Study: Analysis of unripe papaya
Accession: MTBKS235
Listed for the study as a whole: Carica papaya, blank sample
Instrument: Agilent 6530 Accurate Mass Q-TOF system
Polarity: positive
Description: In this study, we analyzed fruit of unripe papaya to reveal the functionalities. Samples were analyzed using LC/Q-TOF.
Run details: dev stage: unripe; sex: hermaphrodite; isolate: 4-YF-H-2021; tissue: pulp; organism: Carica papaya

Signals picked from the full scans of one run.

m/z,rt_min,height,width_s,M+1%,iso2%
158.966,19.04,2.5e3,8,-,-
198.942,19.06,1.3e3,3,-,-
223.989,19.08,1.8e3,17,-,-
111.010,19.11,2.0e3,69,-,-
383.265,19.12,1.8e3,14,-,-
388.161,19.12,1.8e3,3,-,-
182.972,19.13,1.5e3,3,-,-
149.046,19.16,3.7e3,2,-,-
128.024,19.19,1.3e3,11,-,-
152.037,19.20,1.2e3,14,-,-
149.952,19.22,1.8e3,36,-,-
182.971,19.23,1.3e3,3,-,-
158.965,19.23,2.2e3,14,-,-
168.050,19.25,2.8e3,55,-,-
182.969,19.34,1.3e3,4,-,-
223.987,19.36,2.0e3,13,-,-
152.037,19.38,1.2e3,10,-,-
217.106,19.40,1.4e3,2,-,-
111.010,19.43,1.9e3,26,-,-
217.105,19.43,1.4e3,4,-,-
122.964,19.47,1.7e3,103,-,-
152.034,19.49,1.3e3,4,-,-
168.051,19.50,2.4e3,2,-,-
182.968,19.56,1.3e3,6,-,-
108.073,19.58,1.4e3,14,-,-
198.939,19.59,1.2e3,19,-,-
168.049,19.60,2.7e3,55,-,-
128.024,19.60,1.3e3,23,-,-
197.116,19.64,1.4e3,4,-,-
111.009,19.64,2.0e3,6,-,-
185.114,19.65,3.1e3,16,-,-
223.988,19.65,1.8e3,9,-,-
182.968,19.67,1.4e3,3,-,-
158.965,19.68,2.3e3,24,-,-
143.001,19.69,2.3e3,63,-,-
103.956,19.70,1.2e3,3,-,-
255.938,19.72,1.3e3,17,-,-
355.093,19.75,1.3e3,4,-,-
182.967,19.76,1.3e3,1,-,-
129.051,19.77,1.2e3,6,-,-
